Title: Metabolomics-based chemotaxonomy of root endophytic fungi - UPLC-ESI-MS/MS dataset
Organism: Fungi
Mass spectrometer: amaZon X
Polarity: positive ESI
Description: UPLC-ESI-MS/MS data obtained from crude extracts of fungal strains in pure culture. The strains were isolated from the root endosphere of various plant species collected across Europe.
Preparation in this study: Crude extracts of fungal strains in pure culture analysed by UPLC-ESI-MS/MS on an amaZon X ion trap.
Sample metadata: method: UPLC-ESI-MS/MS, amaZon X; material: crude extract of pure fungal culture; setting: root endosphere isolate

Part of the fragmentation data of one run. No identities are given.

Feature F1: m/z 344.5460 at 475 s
241.1516,8
280.2568,34
281.2473,10
282.3187,9
298.2869,48
299.2694,9
309.1924,7
326.2632,100
327.2434,18
328.2397,10

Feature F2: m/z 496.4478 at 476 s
460.3264,43
461.3009,15
476.3414,45
477.2929,59
478.2847,100
479.2677,34
480.2697,5

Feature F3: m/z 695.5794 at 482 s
366.1983,6
412.1567,20
413.1650,5
465.1715,7
509.2051,100
510.2108,29
511.2536,4
651.2051,20
652.1924,9
677.2659,8

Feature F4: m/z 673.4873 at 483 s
256.0534,9
301.0941,10
302.1302,48
303.1026,5
372.1734,5
373.1169,5
390.1086,8
520.1751,100
521.2249,17
628.2366,9
629.3375,5

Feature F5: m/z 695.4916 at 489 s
348.1331,24
349.1476,19
489.8935,18
492.0132,21
493.0769,30
509.2010,100
510.2152,27
580.0020,90
608.9715,35
623.9346,48
625.0256,25
651.1390,16
652.0422,22
657.4408,16
675.3780,72
676.3588,36
677.1946,52
678.2591,29

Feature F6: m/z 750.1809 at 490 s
620.9476,24
645.9614,36
646.9717,43
648.9572,31
657.9803,35
661.0023,22
661.9673,27
662.9232,28
673.0004,28
673.9735,56
674.9680,61
690.0651,25
690.9507,55
691.9589,85
692.9708,41
717.9300,23
719.9661,100
720.9337,41

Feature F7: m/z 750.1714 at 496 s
622.9600,18
645.9315,21
647.0030,25
672.9193,19
673.9420,48
675.0123,52
690.9391,30
691.9891,69
693.0186,33
702.9472,19
715.3784,24
718.9740,19
719.9667,100
720.9745,42
730.3278,21
731.4763,38
732.3599,20
733.3292,19

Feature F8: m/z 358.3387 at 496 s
240.2459,11
280.2873,19
281.2913,5
291.1820,7
298.2636,12
338.2950,6
340.2596,100
341.2935,22

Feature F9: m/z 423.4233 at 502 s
169.0521,16
208.9593,8
223.0188,28
277.0689,19
287.1305,11
295.0928,100
298.1880,11
299.0862,9
351.0903,42
351.2382,14
352.1224,29
369.0493,85
385.2025,17
391.3582,9
403.2031,43
404.2522,33
405.2145,41
406.2582,36

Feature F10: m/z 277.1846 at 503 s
121.0870,18
133.1398,26
163.0807,22
171.1053,25
173.1053,18
177.0427,16
185.0836,17
189.0789,23
193.1149,15
207.0901,43
215.1315,22
217.1695,58
221.1734,40
229.1454,16
231.1691,21
241.2012,76
257.1499,50
259.1318,100

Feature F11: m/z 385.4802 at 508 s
137.1313,9
147.0982,10
149.1397,13
187.1802,11
201.0704,22
203.0834,13
213.1615,14
215.1191,19
231.1100,14
257.0834,14
293.1982,10
321.2039,16
337.1688,11
339.2358,15
349.2269,50
350.2218,11
367.2224,100
368.2404,20

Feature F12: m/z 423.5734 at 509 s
169.1934,36
224.9549,46
243.1972,33
295.1338,57
309.1006,54
326.2864,30
337.0233,34
350.1563,37
351.2030,40
369.1119,41
387.2126,64
395.2260,32
404.0922,59
404.3246,100
404.9320,31
405.2437,93
406.2786,35
407.2726,72

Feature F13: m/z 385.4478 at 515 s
185.1422,7
187.1757,6
199.1801,6
201.0598,7
213.1801,9
215.1589,17
231.0842,9
257.0935,8
309.1631,9
321.2249,20
337.2199,13
338.3269,14
339.2522,46
340.2209,9
349.2292,34
366.2716,14
367.2117,100
368.2652,27

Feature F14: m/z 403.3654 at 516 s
147.0863,4
201.0826,6
202.0756,6
227.0918,5
331.1456,5
339.1680,6
349.2424,14
355.2800,7
357.1796,8
366.3004,6
367.2293,52
368.2514,9
383.2746,6
384.2740,21
385.2287,100
386.2387,12
393.0655,5
394.1349,9

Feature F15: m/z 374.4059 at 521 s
268.2242,6
296.2432,9
314.2683,100
315.2433,18
356.2711,46
357.3059,9

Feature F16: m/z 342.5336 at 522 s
233.1817,9
268.1990,13
278.1467,6
296.2327,16
297.3300,10
314.2269,100
315.2193,20
324.2397,85
325.2050,15

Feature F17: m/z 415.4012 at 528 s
117.1052,4
119.0894,100
120.0650,17
126.9813,8
133.0932,16
247.0223,6
259.0789,5
277.0341,11
279.1031,7
295.0128,30
397.1450,19
398.2155,6

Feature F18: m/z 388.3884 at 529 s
310.2603,10
311.2747,4
328.2606,100
329.2474,16
370.2265,8

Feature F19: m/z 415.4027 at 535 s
119.0827,100
120.0828,6
127.0190,5
133.1017,11
246.9449,10
259.0455,9
276.9863,14
279.0353,5
295.0442,23
396.3253,5
397.1525,13
398.2264,11

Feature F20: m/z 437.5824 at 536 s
259.0876,4
267.1462,4
283.1050,9
284.1464,4
303.0989,32
401.1939,6
418.2157,5
419.1521,17
420.3133,100
421.2668,33

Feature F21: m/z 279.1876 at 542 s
107.0993,19
121.1622,23
135.0747,31
137.0780,16
149.0901,47
161.1210,26
163.0792,41
165.1434,20
175.1053,20
185.0949,22
217.1082,18
231.1389,31
241.1597,46
243.1787,26
247.1384,24
259.1512,100
260.1105,20
261.1793,32

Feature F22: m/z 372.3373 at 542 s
268.2796,100
269.2650,19
326.3099,5
352.2488,8
353.2339,7
354.2497,19

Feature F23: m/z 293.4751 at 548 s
107.1054,7
109.1081,23
137.0698,80
138.0731,5
147.0859,5
155.0605,5
159.0917,6
163.1616,8
165.1017,41
166.1551,4
173.0668,9
191.1473,8
215.1999,7
229.1587,7
239.1285,12
257.1339,19
275.1616,100
276.1773,16

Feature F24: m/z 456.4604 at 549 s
184.0995,4
298.2145,5
344.2715,100
345.2482,23
438.3273,35
439.3473,13

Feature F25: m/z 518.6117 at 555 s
184.0317,100
185.0520,5
500.2755,82
501.2646,19
502.3114,5

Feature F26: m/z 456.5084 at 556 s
184.0202,5
298.2712,9
313.2316,6
326.2203,11
327.2607,5
344.2638,100
345.2513,23
375.2663,5
391.2718,5
393.2534,5
409.1874,10
419.2263,12
420.2473,8
421.2141,12
437.2531,87
438.3089,89
439.2386,47
440.2618,16

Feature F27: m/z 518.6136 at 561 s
184.0463,69
233.9861,5
245.1768,4
295.2565,5
349.0426,8
439.1999,6
472.2504,4
473.0502,5
474.2237,6
476.2466,7
482.3097,7
483.1248,4
487.3631,14
488.2754,5
499.2941,18
500.2899,100
501.2423,41
502.1789,17

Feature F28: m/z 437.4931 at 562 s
225.1090,21
227.0912,10
263.1100,18
264.1260,9
265.1301,100
266.1534,11
277.1362,9
291.1602,9
345.1399,8
349.1669,10
373.2324,26
383.2444,14
391.2590,12
401.1974,38
402.2627,16
419.2326,69
420.2296,18
421.2001,17

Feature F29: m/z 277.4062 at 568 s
121.1222,32
135.0960,28
147.1008,20
149.1631,18
153.0998,16
161.1015,21
171.0868,25
175.1066,22
177.1253,16
189.0866,16
193.1075,16
207.0772,52
217.1657,42
221.1251,23
231.1470,24
241.1716,89
259.1494,100
260.2366,22

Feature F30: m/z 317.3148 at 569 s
106.0273,30
106.9904,45
177.1783,25
197.1469,27
211.0217,34
215.0840,27
217.0866,41
269.2714,18
272.1177,65
273.1233,28
276.0844,35
280.3449,31
281.3343,21
282.1159,19
297.2087,69
298.2624,92
299.1155,100
300.2146,91

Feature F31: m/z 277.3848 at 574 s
121.1213,45
133.1078,21
135.1143,35
147.1047,19
149.1207,44
159.0962,18
163.1883,24
171.1515,19
175.1486,32
189.1645,20
201.1215,25
207.1114,63
217.1820,44
221.0820,25
231.1766,25
241.1522,100
257.1774,71
259.1619,98

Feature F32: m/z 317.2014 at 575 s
187.0806,100
188.1197,12
227.1492,6
269.1289,13
297.1938,10
298.2844,13

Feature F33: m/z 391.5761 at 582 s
225.1786,23
265.0648,28
278.2368,15
293.1468,16
300.2451,18
301.2408,14
317.1234,29
327.2448,19
346.1255,18
348.1304,19
362.1175,18
363.2146,28
365.1211,20
369.8658,23
372.2663,48
373.2369,100
374.3224,65
375.2350,38

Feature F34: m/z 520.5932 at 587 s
184.0218,100
502.2994,70
503.3177,16

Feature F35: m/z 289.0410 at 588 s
165.0882,16
175.2025,9
184.0726,8
185.1239,8
189.0390,8
211.0572,7
211.8968,8
227.1260,18
233.0442,32
240.0933,30
241.1330,20
243.1531,22
251.1564,8
269.1831,100
270.1611,25
271.1403,37
278.0796,38
287.1441,8

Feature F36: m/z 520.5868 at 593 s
184.0188,85
432.2346,7
501.2660,7
502.2960,100
503.3561,29
504.2909,8

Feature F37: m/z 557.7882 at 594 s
237.1525,11
253.1933,9
339.2350,11
365.2924,10
401.3749,20
409.2608,9
415.3992,21
423.3443,12
429.3893,11
437.3528,17
451.2881,11
473.3300,17
503.3987,28
504.4680,9
521.4156,100
522.4364,37
539.4104,81
540.4197,36

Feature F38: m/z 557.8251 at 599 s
314.9675,13
416.2483,19
423.2575,15
444.3508,15
503.4348,23
510.2401,12
517.1155,13
521.4202,50
522.4476,46
523.4702,17
538.3052,51
539.4037,100
540.1437,38
540.3674,22
540.5370,15
541.0538,15
541.4486,32
548.6387,14

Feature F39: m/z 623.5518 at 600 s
263.0170,11
299.1696,11
312.9494,4
333.2006,4
349.1321,74
369.1916,4
419.1720,44
423.1601,8
469.1437,35
477.2129,5
495.0978,4
551.2059,5
569.1707,9
603.3547,5
604.2697,24
605.2567,28
606.3519,19
621.3927,100

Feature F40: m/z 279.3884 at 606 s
121.1018,18
123.1060,17
135.1042,16
137.0896,23
149.0975,26
151.1299,19
161.0847,20
165.1140,16
167.0745,20
173.0857,21
181.1226,18
187.1085,16
195.0935,20
219.1732,31
243.1402,100
244.1710,16
261.2052,88
262.1730,16

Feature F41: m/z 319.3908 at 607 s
149.0522,5
189.0124,87
191.1155,32
193.2095,24
203.0529,6
218.0220,6
219.0841,16
231.0218,12
245.3031,32
261.2708,4
273.1797,36
282.2405,6
298.9282,17
300.1651,18
301.1055,100
302.2407,24
302.9905,8
303.3357,15

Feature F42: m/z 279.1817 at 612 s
107.1453,24
121.1149,30
135.1475,42
147.1440,29
149.1146,49
159.1138,23
161.1174,37
163.1574,54
173.1269,22
175.1581,37
195.1532,23
217.1349,25
221.1248,36
231.1972,40
241.1303,65
243.2046,31
259.1487,100
261.1691,26

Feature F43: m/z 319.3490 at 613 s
135.0706,18
173.1153,17
183.9285,17
199.1870,16
207.0663,22
218.0021,16
219.0239,17
231.0925,27
237.2710,23
258.1466,17
259.1783,17
273.1972,16
281.1694,16
299.1602,100
300.2869,48
300.9658,37
301.1735,66
302.2141,25

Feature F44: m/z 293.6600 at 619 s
105.1040,13
109.0737,41
137.0484,100
138.0912,12
147.0939,7
149.1232,12
163.1075,18
165.0811,55
173.1610,7
177.0282,9
179.0791,7
187.1176,10
191.0423,17
239.1070,19
257.1463,22
275.1913,95
276.1935,14
277.1878,15

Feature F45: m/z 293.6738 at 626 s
105.1188,8
109.1347,19
110.1380,7
137.0608,60
145.1763,11
159.0422,9
165.1405,68
173.0201,8
177.1810,8
183.1519,7
187.1025,12
191.0665,12
229.1587,14
239.0941,11
257.1522,14
275.1483,100
276.1121,12
277.1490,23

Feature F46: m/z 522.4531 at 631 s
184.0439,100
504.3365,76
505.2908,25
506.2670,4

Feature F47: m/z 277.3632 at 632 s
105.0816,31
107.1342,30
121.1106,65
133.1046,29
135.0905,47
147.0984,58
149.0688,100
159.0791,27
161.0869,53
163.1489,61
171.1268,32
175.1291,61
193.0932,25
207.0789,40
221.1433,45
231.1576,87
241.1981,69
259.1418,89

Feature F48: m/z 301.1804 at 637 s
122.1468,8
137.1516,6
168.9285,12
170.9615,6
187.0209,6
201.0843,7
220.0845,8
239.1839,18
244.9904,100
245.8344,7
247.2144,9
265.1824,10
280.7417,12
281.1777,75
282.1649,35
282.8356,8
283.1224,7
284.2405,6

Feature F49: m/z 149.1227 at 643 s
144.8016,100

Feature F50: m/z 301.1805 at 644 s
170.9233,22
215.8666,12
217.9411,13
220.0842,9
220.9662,9
223.0217,12
225.2674,11
241.1666,22
242.0828,11
243.1019,21
245.0154,100
264.1190,16
271.1164,18
273.8968,11
281.2064,65
282.1199,36
283.1080,60
284.0534,16

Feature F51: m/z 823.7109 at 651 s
369.1646,15
423.1575,42
424.1784,15
441.1989,12
477.2518,34
478.2614,12
569.2206,67
570.1771,22
623.2376,100
624.1634,30
641.2624,22
677.2852,64
678.2698,21
695.3077,36
751.3456,68
752.3281,20
769.2963,78
770.2816,29

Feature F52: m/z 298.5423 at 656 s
137.1155,6
169.2093,9
171.1624,6
179.0528,6
183.1413,14
209.1198,5
253.1622,5
261.1083,13
270.3031,7
278.2157,6
279.1891,100
280.2202,6
281.2671,8
282.2916,10

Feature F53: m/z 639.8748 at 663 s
271.1499,20
287.1313,44
303.1278,14
317.2036,20
331.1418,14
375.2141,55
419.2391,21
483.1408,14
513.2466,81
553.2504,100
554.2672,45
597.0482,20
620.2719,53
621.2138,26
621.3854,34
622.3832,42
623.3315,36
629.3555,13

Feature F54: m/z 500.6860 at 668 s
236.1045,9
419.1984,6
421.1623,4
481.3698,15
482.3936,100
483.3681,29
484.2955,6
485.3260,12

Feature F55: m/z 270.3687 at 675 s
102.1331,37
111.0221,7
125.1411,6
141.0845,7
158.1267,100
175.1276,6
186.1452,7
199.0576,6
209.1497,13
211.1369,14
213.2031,10
214.1410,39
227.0742,26
229.2579,6
241.0674,9
250.1880,22
251.1535,29
253.0994,6

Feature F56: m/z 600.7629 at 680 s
415.2101,11
546.5116,66
547.5413,33
548.4628,6
554.2128,5
557.2107,4
564.5132,65
565.4564,27
581.4303,24
582.4744,100
583.0129,9
583.3636,82
584.3217,25

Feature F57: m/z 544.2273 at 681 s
215.1979,12
277.1778,12
283.2631,14
295.1545,10
377.2965,57
393.3449,14
411.3281,18
472.4301,19
508.2426,11
509.1932,17
510.4102,11
511.2700,10
524.3036,100
525.3196,66
526.3218,89
527.1914,60
528.1834,14
534.7994,12

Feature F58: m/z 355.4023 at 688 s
178.9452,38
186.2139,76
220.9587,38
231.9908,68
237.0235,42
243.0543,50
250.8887,38
254.9503,100
260.8035,60
272.0529,48
279.1252,62
298.9666,52
308.1683,86
335.3254,43
336.3489,96
337.1367,41
338.2651,42
346.1469,42

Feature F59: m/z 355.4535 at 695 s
137.0744,26
191.1160,31
212.8969,21
213.1316,16
229.0676,46
292.1475,18
308.3032,21
309.1070,38
311.1155,24
318.2092,35
323.7405,27
325.3343,25
326.0850,20
326.9600,36
336.2634,100
337.2402,73
337.9903,22
338.2463,30

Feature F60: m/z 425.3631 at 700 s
255.1242,8
263.1270,7
281.1371,13
283.1398,8
301.1408,19
309.0977,4
365.1970,100
366.1569,22
389.2336,7
405.2379,22
406.1957,6
407.2908,30
408.2670,7
409.2769,4
